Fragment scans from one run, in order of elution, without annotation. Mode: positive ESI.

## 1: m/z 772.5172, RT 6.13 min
184.0736 (148), 185.0754 (37), 339.2904 (40), 385.2733 (999), 388.2606 (490), 462.2965 (36), 508.2878 (74), 587.5286 (79), 631.5086 (398)

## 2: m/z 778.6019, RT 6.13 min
184.0726 (303), 579.5282 (66), 591.5310 (51), 592.5290 (47), 593.5357 (313), 637.5167 (635), 720.5469 (999), 758.5671 (157)

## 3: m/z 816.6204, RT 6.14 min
184.0727 (125), 629.5475 (47), 630.5507 (64), 631.5554 (350), 758.5668 (999)

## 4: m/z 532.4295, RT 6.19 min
153.0894 (12), 165.0919 (34), 195.1036 (13), 207.1004 (283), 237.1111 (15), 247.1296 (10), 249.1100 (102), 329.2107 (10), 413.3741 (9), 431.3948 (18), 473.3983 (90), 515.3872 (13), 515.4144 (19), 530.7388 (11), 532.4340 (999)

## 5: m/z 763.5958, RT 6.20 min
184.0726 (110), 185.0765 (25), 186.0764 (18), 577.5153 (33), 578.5215 (349), 591.5364 (11), 623.5019 (20), 746.5508 (12), 746.5743 (11), 758.5656 (18), 763.5936 (999)

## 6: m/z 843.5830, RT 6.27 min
184.0729 (108), 341.3048 (39), 627.5345 (843), 784.5858 (73), 785.5884 (999), 826.5580 (178)

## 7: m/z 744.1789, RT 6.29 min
184.0729 (999), 185.0745 (186), 186.0762 (48), 311.2621 (31), 313.2725 (356), 575.5063 (42), 575.5300 (42), 600.5302 (43), 601.4984 (274), 601.5209 (172), 602.4918 (107), 602.5151 (273), 603.5177 (984), 629.5292 (154)

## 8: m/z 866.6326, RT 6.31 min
184.0729 (98), 589.5536 (75), 605.5482 (90), 606.5504 (567), 679.5624 (47), 680.5665 (83), 681.5709 (805), 808.5814 (999), 849.5799 (51)

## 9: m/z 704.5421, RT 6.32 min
184.0728 (166), 282.2787 (17), 523.5237 (26), 524.5298 (66), 540.5341 (17), 541.5380 (46), 542.5406 (116), 563.5021 (541), 704.5486 (999)

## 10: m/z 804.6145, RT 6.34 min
184.0728 (164), 588.5418 (49), 605.5522 (21), 663.5304 (24), 746.5674 (630), 787.5652 (50), 804.6086 (999)

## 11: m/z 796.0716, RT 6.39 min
124.9964 (35), 184.0731 (999), 185.0789 (72), 186.0779 (48), 361.2726 (69), 601.5121 (54), 605.5547 (74), 606.5508 (160), 623.4869 (57), 624.4973 (66), 652.5364 (58), 653.5386 (41), 654.5172 (35), 654.5444 (99), 655.5503 (53), 747.4783 (80), 747.5046 (35), 748.5041 (94), 778.5656 (68), 784.5400 (38), 784.5819 (535), 785.5788 (690), 786.5792 (32), 796.0659 (191)

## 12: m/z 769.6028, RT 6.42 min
579.5331 (117), 580.5365 (999), 628.5272 (83), 752.5513 (96)

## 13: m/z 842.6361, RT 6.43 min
184.0733 (54), 655.5624 (131), 656.5690 (173), 657.5716 (999), 701.5459 (66), 784.5850 (488)

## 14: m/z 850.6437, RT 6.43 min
184.0734 (194), 222.0126 (56), 626.5229 (116), 651.5295 (117), 657.5761 (33), 665.5777 (37), 719.5781 (116), 733.5754 (31), 734.5635 (142), 735.5716 (490), 792.5876 (999), 833.5906 (57), 850.6534 (216)

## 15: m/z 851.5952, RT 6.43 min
102.0540 (55), 184.0727 (246), 352.3241 (97), 385.2752 (58), 524.3424 (39), 566.2908 (125), 627.5416 (35), 635.5340 (269), 668.5623 (44), 734.5667 (999), 735.5602 (53), 736.5801 (179), 764.5544 (37), 792.5747 (32), 793.5927 (451), 834.5421 (106), 834.5752 (215)

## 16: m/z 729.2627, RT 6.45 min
184.0731 (317), 567.5489 (232), 588.5020 (999), 670.4813 (42), 706.5252 (172), 718.5735 (174)

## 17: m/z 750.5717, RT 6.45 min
184.0730 (58), 266.2865 (42), 337.2729 (46), 363.2888 (149), 364.2624 (317), 365.2653 (423), 366.2672 (217), 385.2724 (526), 386.2767 (999), 387.2801 (799), 388.2569 (69), 508.2803 (31), 509.2832 (57), 510.2863 (57), 607.5161 (41), 608.5149 (52), 609.5157 (738), 732.5255 (57), 734.5627 (97)

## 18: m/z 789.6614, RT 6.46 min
184.0727 (233), 590.5512 (39), 603.5351 (72), 604.5370 (607), 605.5489 (169), 731.6018 (999)

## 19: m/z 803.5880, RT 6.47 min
102.0563 (163), 184.0728 (45), 324.2878 (50), 339.2920 (40), 350.3052 (40), 352.3231 (42), 365.3047 (37), 518.2872 (96), 520.3018 (159), 546.3187 (148), 587.5392 (869), 618.5579 (39), 745.5914 (125), 786.5611 (908), 803.5946 (999)

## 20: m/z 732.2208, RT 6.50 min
184.0728 (999), 185.0759 (128), 591.5210 (31)

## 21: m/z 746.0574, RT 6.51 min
184.0731 (999), 185.0767 (120), 311.2574 (32), 313.2718 (31), 549.4824 (41), 601.5193 (70), 603.5316 (36), 604.5318 (141), 697.4810 (78), 698.4824 (37), 727.5762 (33), 734.5669 (369), 735.5692 (436), 746.0530 (127)

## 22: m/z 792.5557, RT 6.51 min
184.0731 (432), 605.5490 (52), 606.5533 (74), 607.5571 (389), 651.5336 (999), 734.5692 (599)

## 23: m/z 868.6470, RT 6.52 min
184.0725 (99), 681.5767 (45), 682.5751 (48), 683.5882 (348), 810.6014 (999)

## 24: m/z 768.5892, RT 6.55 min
184.0733 (238), 625.5178 (20), 626.5223 (26), 627.5301 (488), 760.5807 (65), 768.5802 (999)

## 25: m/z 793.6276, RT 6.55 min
184.0732 (255), 185.0775 (37), 608.5579 (88), 651.5349 (63), 652.5375 (999), 735.5698 (30)

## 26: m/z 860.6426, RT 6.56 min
184.0735 (999), 760.5829 (781), 761.5850 (148), 762.5933 (34)

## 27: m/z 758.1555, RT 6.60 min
184.0734 (999), 185.0769 (33), 617.5370 (35)

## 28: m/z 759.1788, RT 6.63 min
125.0032 (44), 184.0726 (999), 185.0769 (104), 605.5535 (95), 724.4902 (49), 734.5680 (53), 734.5869 (31), 735.5848 (52), 756.5460 (91), 756.5681 (54), 757.5547 (55)

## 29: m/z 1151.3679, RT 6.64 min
184.0717 (64), 599.4912 (34), 723.4861 (46), 748.5832 (78), 760.5844 (955), 761.5922 (35), 782.5662 (999), 1151.3606 (476)

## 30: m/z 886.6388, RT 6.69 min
184.0734 (116), 656.5671 (17), 670.5848 (9), 786.6001 (119), 787.5995 (26), 788.5989 (10), 799.6117 (5), 826.5511 (6), 842.5580 (5), 869.6233 (6), 883.7847 (6), 886.6306 (999)

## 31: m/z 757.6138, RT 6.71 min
184.0732 (355), 615.5401 (49), 616.5347 (999)

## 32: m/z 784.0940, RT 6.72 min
146.9811 (102), 184.0725 (999), 185.0745 (92), 577.5030 (147), 578.5223 (108), 600.4932 (119), 600.5313 (47), 601.4973 (253), 714.4412 (52), 724.4821 (235), 725.5033 (52), 760.5792 (267), 761.5767 (214), 761.6102 (104), 762.5818 (196), 774.5768 (36), 774.6142 (54), 780.5393 (72), 782.5646 (154)

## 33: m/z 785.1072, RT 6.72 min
125.0008 (49), 146.9796 (51), 184.0736 (999), 185.0789 (90), 577.5356 (53), 578.5282 (40), 600.4995 (128), 602.5182 (41), 603.5233 (41), 625.5129 (55), 626.5168 (83), 723.4864 (133), 723.5162 (44), 725.4936 (59), 749.4654 (45), 749.5076 (90), 760.5839 (908), 761.5589 (133), 761.5899 (571), 775.6103 (31), 782.5027 (108), 782.5403 (397), 782.5754 (479), 783.5672 (957), 785.1156 (167)

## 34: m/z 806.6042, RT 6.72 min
184.0735 (153), 577.5222 (22), 578.5245 (80), 621.5768 (35), 665.5469 (221), 719.5374 (78), 748.5825 (412), 806.5983 (999)

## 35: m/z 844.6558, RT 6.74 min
184.0737 (120), 659.5875 (100), 786.5991 (999)

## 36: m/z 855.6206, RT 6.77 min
102.0563 (141), 184.0752 (30), 350.3062 (56), 352.3192 (71), 389.3045 (58), 391.3198 (59), 417.3313 (31), 570.3177 (171), 572.3346 (134), 598.3488 (55), 627.5345 (70), 639.5704 (997), 656.5695 (64), 670.5881 (76), 768.5537 (94), 797.6165 (109), 838.5916 (999), 855.6198 (906)

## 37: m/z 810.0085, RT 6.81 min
184.0729 (999), 626.5199 (54), 750.5142 (68)

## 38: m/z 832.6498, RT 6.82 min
184.0727 (120), 604.5370 (47), 649.5084 (36), 745.5615 (49), 773.5099 (48), 774.5989 (999), 832.6448 (286)

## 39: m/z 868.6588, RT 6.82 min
184.0730 (63), 683.5945 (999), 810.5983 (614)

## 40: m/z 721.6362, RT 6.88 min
125.0002 (46), 184.0725 (999), 185.0760 (405), 719.2793 (73)

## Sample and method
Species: Homo sapiens
Study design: Glioblastoma stem-like cells (GSC 8-11) were transduced with lentiviral shRNA against ACADM (two hairpins) or a scrambled control to see how lipid levels change when ACADM is knocked down. Each sample was split into four replicates for lipidomics.
Run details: material: cultured cells; genotype: ACADM knockdown (shACADM6); strain: GSC 8-11
Dataset: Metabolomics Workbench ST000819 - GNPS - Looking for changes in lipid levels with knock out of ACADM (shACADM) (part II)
